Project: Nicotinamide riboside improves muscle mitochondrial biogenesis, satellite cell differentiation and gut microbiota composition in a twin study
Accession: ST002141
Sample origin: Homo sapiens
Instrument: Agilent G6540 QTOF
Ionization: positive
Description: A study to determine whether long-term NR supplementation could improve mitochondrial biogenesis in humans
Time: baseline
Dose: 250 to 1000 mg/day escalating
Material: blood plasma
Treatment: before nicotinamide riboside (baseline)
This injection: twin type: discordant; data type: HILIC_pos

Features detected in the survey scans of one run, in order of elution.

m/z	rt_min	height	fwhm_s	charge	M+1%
195.185	4.12	6.0e2	32	-	-
351.329	4.12	6.0e2	27	-	-
174.124	4.13	5.7e2	17	-	-
382.378	4.13	3.8e2	7	-	-
146.092	4.14	1.3e3	4	-	-
679.511	4.14	1.2e3	11	-	-
226.181	4.14	7.6e2	9	-	-
208.132	4.14	4.3e2	8	-	-
150.112	4.14	4.2e2	4	-	-
223.151	4.14	4.0e2	8	-	-
105.954	4.16	1.1e3	23	-	-
193.142	4.16	6.8e2	13	-	-
175.072	4.17	9.8e2	5	-	-
158.155	4.17	6.7e2	11	-	-
169.133	4.17	4.6e2	12	-	-
80.947	4.17	4.0e2	7	-	-
356.077	4.17	4.0e2	9	-	-
89.060	4.18	4.4e2	13	-	-
152.071	4.19	6.3e2	7	-	-
171.149	4.19	6.1e2	7	-	-
391.340	4.19	4.6e2	4	-	-
184.144	4.19	4.1e2	4	-	-
724.506	4.20	7.6e2	3	-	-
256.175	4.20	6.7e2	6	-	-
707.487	4.20	6.2e2	7	-	-
62.060	4.20	5.5e2	2	-	-
181.135	4.20	3.8e2	3	-	-
497.424	4.21	7.7e2	34	-	-
289.293	4.21	6.8e2	4	-	-
601.469	4.21	4.0e2	21	-	-
829.538	4.22	6.7e2	4	-	-
199.127	4.22	6.4e2	6	-	-
109.076	4.22	5.7e2	10	-	-
344.228	4.22	4.6e2	6	-	-
129.102	4.23	1.1e3	12	-	-
243.135	4.23	8.7e2	11	-	-
364.141	4.23	5.8e2	4	-	-
520.342	4.23	4.2e2	14	-	-
258.109	4.24	2.1e3	4	-	-
114.056	4.24	1.1e3	30	-	-
210.049	4.24	9.7e2	4	-	-
126.066	4.24	9.2e2	3	-	-
114.065	4.24	9.2e2	9	-	-
425.367	4.24	8.2e2	64	-	-
428.339	4.24	7.7e2	15	-	-
229.198	4.24	6.6e2	5	-	-
585.134	4.24	6.4e2	2	-	-
213.198	4.24	4.9e2	6	-	-
149.060	4.25	2.1e3	4	-	-
131.049	4.25	2.0e3	4	-	-
409.372	4.25	6.6e2	20	-	-
139.049	4.25	6.5e2	4	-	-
237.233	4.25	6.2e2	14	-	-
212.146	4.26	9.3e2	9	-	-
496.340	4.26	7.6e2	13	-	-
199.129	4.26	6.9e2	18	-	-
359.126	4.26	6.5e2	6	-	-
285.297	4.26	5.3e2	15	-	-
243.210	4.26	5.0e2	6	-	-
440.381	4.26	4.3e2	10	-	-
282.279	4.27	6.1e2	22	-	-
272.232	4.27	4.7e2	10	-	-
211.143	4.27	4.6e2	9	-	-
90.935	4.27	4.5e2	6	-	-
208.133	4.28	7.3e2	4	-	-
538.538	4.28	4.8e2	14	-	-
243.207	4.28	4.6e2	15	-	-
112.039	4.28	4.2e2	7	-	-
565.566	4.29	6.1e2	13	-	-
152.099	4.29	4.3e2	7	-	-
192.138	4.30	1.9e3	57	-	-
408.179	4.30	7.0e2	12	-	-
394.167	4.30	6.8e2	6	-	-
364.139	4.30	5.1e2	4	-	-
184.146	4.30	4.7e2	3	-	-
169.134	4.30	4.5e2	8	-	-
469.433	4.30	4.4e2	4	-	-
124.039	4.30	4.1e2	5	-	-
369.349	4.30	3.9e2	5	-	-
385.349	4.30	3.9e2	13	-	-
337.143	4.31	1.8e3	9	1	19
495.236	4.31	5.6e2	2	-	-
428.335	4.31	5.3e2	7	-	-
309.227	4.31	4.7e2	4	-	-
424.199	4.31	4.2e2	4	-	-
237.167	4.31	4.1e2	6	-	-
244.191	4.32	1.0e3	16	-	-
794.547	4.32	8.8e2	4	1	71
153.102	4.32	5.0e2	10	-	-
435.181	4.32	4.2e2	8	-	-
688.519	4.32	3.7e2	13	-	-
384.347	4.33	1.4e3	18	-	-
227.174	4.33	1.2e3	29	-	-
172.098	4.33	1.0e3	5	-	-
179.128	4.33	5.2e2	7	-	-
175.108	4.34	8.1e2	28	-	-
222.111	4.34	7.6e2	6	-	-
446.137	4.34	6.2e2	4	-	-
180.049	4.34	5.3e2	9	-	-
213.195	4.34	5.2e2	8	-	-
402.097	4.34	4.4e2	13	-	-
142.065	4.35	1.4e3	3	-	-
117.057	4.35	1.4e3	2	-	-
249.135	4.35	1.1e3	4	-	-
136.075	4.35	7.0e2	4	-	-
316.322	4.35	4.4e2	7	-	-
471.112	4.35	4.1e2	3	-	-
227.080	4.36	2.1e3	3	-	-
130.065	4.36	2.1e3	4	-	-
115.054	4.36	2.0e3	4	-	-
170.060	4.36	1.8e3	3	-	-
196.023	4.36	1.2e3	4	-	-
375.098	4.36	1.1e3	13	1	40
265.035	4.36	9.6e2	5	-	-
218.092	4.36	7.9e2	3	-	-
346.155	4.36	7.6e2	2	-	-
157.076	4.36	6.9e2	4	-	-
210.159	4.36	6.9e2	31	-	-
253.055	4.36	6.3e2	4	-	-
541.232	4.36	6.1e2	4	1	56
256.174	4.36	5.7e2	3	-	-
689.175	4.36	5.4e2	2	-	-
446.132	4.36	5.3e2	5	-	-
350.111	4.36	5.1e2	2	-	-
702.168	4.36	4.8e2	3	1	65
145.080	4.36	4.7e2	6	-	-
473.132	4.36	4.3e2	6	-	-
212.144	4.37	1.1e3	27	-	-
432.120	4.37	9.0e2	4	-	-
684.197	4.37	8.2e2	3	-	-
520.057	4.37	7.5e2	3	-	-
160.076	4.37	7.0e2	3	-	-
867.545	4.37	5.9e2	4	-	-
227.155	4.37	5.8e2	5	-	-
924.015	4.37	4.7e2	38	-	-
392.285	4.37	4.3e2	6	-	-
123.055	4.37	4.3e2	5	-	-
116.059	4.37	4.0e2	3	-	-
491.107	4.37	4.0e2	4	-	-
115.086	4.38	1.3e3	3	-	-
257.220	4.38	5.0e2	5	-	-
354.338	4.38	4.0e2	13	-	-
208.169	4.38	3.8e2	12	-	-
614.483	4.39	1.2e3	19	-	-
111.055	4.39	6.2e2	10	-	-
708.500	4.39	4.3e2	5	-	-
141.066	4.39	4.2e2	10	-	-
131.163	4.39	4.1e2	7	-	-
251.186	4.40	8.0e2	3	-	-
122.094	4.40	6.9e2	6	-	-
226.181	4.40	6.1e2	7	-	-
380.255	4.41	5.2e2	5	-	-
497.420	4.41	4.6e2	7	-	-
300.201	4.41	4.5e2	5	-	-
309.295	4.41	4.0e2	7	-	-
156.113	4.42	7.0e2	29	-	-
428.384	4.42	5.8e2	18	-	-
145.985	4.42	4.4e2	20	-	-
322.285	4.43	6.7e2	12	-	-
440.383	4.43	5.3e2	9	-	-
197.130	4.43	4.1e2	10	-	-
168.123	4.44	7.7e2	23	-	-
295.210	4.44	5.0e2	16	-	-
288.227	4.44	4.6e2	7	-	-
336.317	4.45	7.6e2	6	-	-
170.129	4.45	5.9e2	9	-	-
139.050	4.45	4.8e2	5	-	-
372.346	4.45	4.4e2	3	-	-
103.955	4.46	1.9e3	46	-	-
122.054	4.46	9.0e2	5	-	-
193.143	4.46	8.0e2	13	-	-
155.117	4.46	6.0e2	7	-	-
256.173	4.46	4.1e2	15	-	-
359.123	4.47	7.1e2	17	-	-
142.095	4.47	5.4e2	2	-	-
181.133	4.47	4.4e2	7	-	-
223.216	4.48	4.4e2	10	-	-
131.161	4.48	3.8e2	3	-	-
262.252	4.49	4.1e2	15	-	-
688.520	4.49	3.9e2	7	-	-
708.494	4.49	3.8e2	4	-	-
513.419	4.50	5.6e2	16	-	-
659.510	4.50	4.8e2	12	-	-
391.284	4.51	1.5e3	18	1	42
223.152	4.51	5.6e2	16	-	-
173.079	4.51	4.9e2	7	-	-
354.343	4.51	3.8e2	7	-	-
257.222	4.52	6.1e2	10	-	-
227.156	4.52	5.9e2	4	-	-
203.064	4.52	5.6e2	12	-	-
378.325	4.52	5.4e2	23	-	-
209.138	4.52	4.6e2	4	-	-
794.546	4.53	9.0e2	4	1	66
237.233	4.53	4.0e2	7	-	-
337.143	4.54	1.5e3	4	-	-
439.381	4.54	9.3e2	16	-	-
614.482	4.54	8.4e2	15	-	-
222.113	4.54	7.8e2	15	-	-
394.163	4.54	7.0e2	5	-	-
69.070	4.54	6.2e2	4	-	-
243.136	4.54	6.0e2	6	-	-
447.199	4.54	5.8e2	2	-	-
374.229	4.54	4.4e2	3	-	-
435.180	4.54	3.7e2	4	-	-
364.339	4.55	1.0e3	6	-	-
408.178	4.55	6.7e2	9	-	-
171.149	4.55	5.9e2	6	-	-
312.157	4.55	4.7e2	5	-	-
672.523	4.55	4.4e2	23	-	-
372.273	4.55	4.3e2	15	-	-
363.311	4.55	3.8e2	10	-	-
158.067	4.56	1.6e3	10	-	-
226.159	4.56	1.0e3	18	-	-
392.287	4.56	4.7e2	7	-	-
344.227	4.56	4.3e2	7	-	-
176.065	4.56	4.2e2	4	-	-
746.563	4.56	3.9e2	10	-	-
237.169	4.57	8.1e2	7	-	-
385.353	4.57	4.7e2	5	-	-
202.179	4.57	4.5e2	6	-	-
229.198	4.57	3.9e2	7	-	-
242.219	4.57	3.8e2	3	-	-
224.129	4.58	1.3e3	13	-	-
628.498	4.58	4.9e2	7	-	-
316.320	4.58	4.8e2	15	-	-
196.126	4.58	4.6e2	7	-	-
141.102	4.58	4.3e2	8	-	-
408.332	4.58	4.1e2	3	-	-
146.091	4.58	4.0e2	4	-	-
282.280	4.58	3.9e2	10	-	-
409.368	4.59	7.2e2	6	-	-
435.320	4.59	4.2e2	15	-	-
585.474	4.59	4.0e2	18	-	-
338.142	4.59	3.7e2	8	-	-
497.424	4.60	5.4e2	12	-	-
213.197	4.60	4.1e2	16	-	-
180.050	4.61	7.5e2	7	-	-
707.491	4.61	7.1e2	9	1	60
130.050	4.61	6.2e2	4	-	-
197.129	4.61	4.3e2	5	-	-
157.169	4.61	3.7e2	6	-	-
336.316	4.62	6.9e2	8	-	-
571.456	4.62	5.5e2	9	-	-
365.342	4.62	5.3e2	5	-	-
430.162	4.62	5.3e2	22	-	-
181.169	4.62	4.0e2	7	-	-
59.060	4.63	8.1e2	23	-	-
142.097	4.63	6.5e2	12	-	-
565.567	4.63	5.0e2	10	-	-
382.379	4.64	8.0e2	6	-	-
351.330	4.64	3.7e2	6	-	-
241.155	4.65	7.4e2	11	-	-
276.194	4.65	5.9e2	6	-	-
333.302	4.65	4.8e2	2	-	-
80.948	4.66	1.2e3	5	-	-
453.396	4.67	7.4e2	6	-	-
377.325	4.67	4.2e2	5	-	-
173.078	4.68	1.6e3	2	-	-
608.877	4.68	9.7e2	3	-	-
369.298	4.69	7.9e2	9	-	-
1519.220	4.69	6.3e2	6	-	-
1349.749	4.69	5.7e2	7	-	-
1452.729	4.69	5.1e2	8	-	-
1484.717	4.71	1.3e3	8	1	33
1008.808	4.71	1.2e3	9	-	-
531.387	4.71	4.8e2	8	-	-
804.849	4.72	7.6e2	3	-	-
429.317	4.72	6.6e2	10	-	-
501.378	4.72	5.2e2	7	-	-
1044.808	4.72	4.2e2	9	-	-
304.103	4.73	2.0e3	4	-	-
132.004	4.73	1.9e3	6	-	-
487.358	4.73	6.9e2	8	-	-
473.344	4.73	5.4e2	6	-	-
872.832	4.74	9.1e2	9	-	-
736.857	4.74	6.5e2	8	-	-
1315.255	4.74	6.2e2	8	-	-
1587.201	4.74	5.8e2	7	-	-
1112.791	4.74	3.8e2	10	-	-
545.399	4.74	3.8e2	6	-	-
443.334	4.75	1.1e3	10	1	32
1519.716	4.75	7.5e2	9	-	-
413.325	4.75	7.2e2	8	-	-
54.924	4.75	4.8e2	8	-	-
1586.699	4.76	1.9e3	9	1	32
399.308	4.76	1.2e3	8	-	-
228.956	4.76	1.1e3	5	-	-
975.814	4.76	1.1e3	10	-	-
457.349	4.76	8.6e2	8	-	-
804.842	4.76	8.1e2	6	-	-
1349.248	4.76	6.9e2	7	-	-
432.918	4.76	5.6e2	6	-	-
65.606	4.76	5.0e2	6	-	-
160.970	4.76	4.3e2	4	-	-
907.322	4.76	4.3e2	9	-	-
492.199	4.77	1.8e3	2	-	-
140.069	4.77	1.7e3	13	-	-
65.019	4.77	9.6e2	6	-	-
215.125	4.77	6.1e2	12	-	-
575.413	4.77	5.7e2	5	-	-
975.312	4.77	5.6e2	4	-	-
1485.219	4.77	5.4e2	7	-	-
772.856	4.77	5.3e2	9	-	-
908.825	4.77	4.9e2	6	-	-
941.321	4.77	4.9e2	9	-	-
102.229	4.77	4.7e2	4	-	-
1552.706	4.78	1.2e3	5	-	-
1416.731	4.78	1.1e3	8	1	33
1451.216	4.78	7.5e2	7	2	112
55.076	4.78	4.8e2	6	-	-
1076.794	4.79	1.3e3	9	1	36
1280.756	4.79	1.2e3	7	-	-
1212.769	4.79	1.1e3	9	-	-
1553.206	4.79	6.3e2	6	-	-
1077.296	4.79	6.0e2	7	2	76
1417.233	4.79	5.6e2	5	-	-
1213.273	4.79	5.4e2	9	-	-
1519.201	4.79	5.4e2	6	-	-
1043.301	4.79	5.3e2	8	2	169
1144.780	4.80	1.3e3	9	-	-
940.821	4.80	1.1e3	9	-	-
1348.742	4.80	8.6e2	9	-	-
1383.237	4.80	7.3e2	7	2	116
1111.290	4.80	6.2e2	8	-	-
1179.278	4.80	5.4e2	9	2	152
173.079	4.81	2.1e3	8	-	-
355.283	4.81	9.1e2	11	-	-
1247.269	4.81	6.6e2	9	2	118
1356.725	4.81	4.3e2	6	-	-
311.255	4.81	4.1e2	13	-	-
217.105	4.82	1.1e3	12	-	-
450.316	4.82	5.3e2	6	-	-
1032.774	4.83	7.1e2	7	-	-
156.114	4.83	5.0e2	4	-	-
391.342	4.83	4.2e2	4	-	-
1440.707	4.83	4.2e2	4	-	-
976.816	4.83	4.2e2	10	-	-
685.434	4.83	3.8e2	5	-	-
614.483	4.84	9.4e2	84	-	-
948.813	4.84	6.9e2	6	-	-
1236.732	4.84	4.8e2	7	-	-
880.825	4.84	4.8e2	9	-	-
1304.716	4.84	4.8e2	8	-	-
1288.747	4.84	4.5e2	5	-	-
161.128	4.85	2.1e3	5	-	-
255.098	4.85	1.3e3	3	-	-
123.055	4.85	8.2e2	5	-	-
1100.759	4.85	7.9e2	3	-	-
964.784	4.85	7.6e2	7	-	-
896.796	4.85	7.3e2	10	-	-
126.103	4.85	6.5e2	6	-	-
1168.745	4.85	5.7e2	9	-	-
1084.792	4.85	5.1e2	7	-	-
1220.760	4.85	4.3e2	7	-	-
744.854	4.85	4.2e2	11	-	-
1508.678	4.85	3.9e2	3	-	-
828.808	4.86	9.4e2	10	-	-
1016.806	4.86	6.2e2	7	-	-
1372.705	4.86	5.8e2	7	-	-
227.171	4.86	5.5e2	7	-	-
762.819	4.86	3.9e2	13	-	-
469.387	4.86	3.9e2	6	-	-
322.288	4.86	3.8e2	3	-	-
702.531	4.86	3.7e2	4	-	-
139.122	4.87	1.2e3	5	-	-
250.178	4.87	1.1e3	17	-	-
540.890	4.87	8.8e2	13	-	-
830.806	4.87	5.3e2	12	-	-
497.424	4.87	5.0e2	16	-	-
966.778	4.87	4.1e2	2	-	-
644.494	4.87	4.1e2	24	-	-
312.327	4.87	3.8e2	7	-	-
526.431	4.88	1.8e3	167	-	-
105.954	4.88	1.0e3	6	-	-
601.950	4.88	9.4e2	2	-	-
941.884	4.88	5.3e2	2	-	-
450.321	4.88	5.0e2	13	-	-
215.128	4.88	3.7e2	7	-	-
194.022	4.89	1.4e3	2	-	-
329.997	4.89	1.2e3	2	-	-
133.031	4.89	9.3e2	3	-	-
483.408	4.89	8.1e2	22	-	-
465.973	4.89	8.1e2	2	-	-
360.324	4.89	7.3e2	15	-	-
669.935	4.89	6.7e2	3	-	-
104.053	4.89	5.8e2	2	-	-
557.446	4.89	5.2e2	9	-	-
496.420	4.90	1.2e3	43	-	-
397.987	4.90	4.8e2	3	-	-
391.339	4.90	4.6e2	10	-	-
541.446	4.90	4.4e2	6	-	-
204.124	4.90	4.0e2	8	-	-
512.414	4.91	1.3e3	15	1	34
692.834	4.91	1.2e3	12	-	-
119.090	4.91	5.8e2	8	-	-
490.868	4.91	5.2e2	4	-	-
311.314	4.91	4.6e2	6	-	-
608.877	4.92	1.5e3	11	-	-
424.363	4.92	1.3e3	87	-	-
144.102	4.92	1.1e3	5	-	-
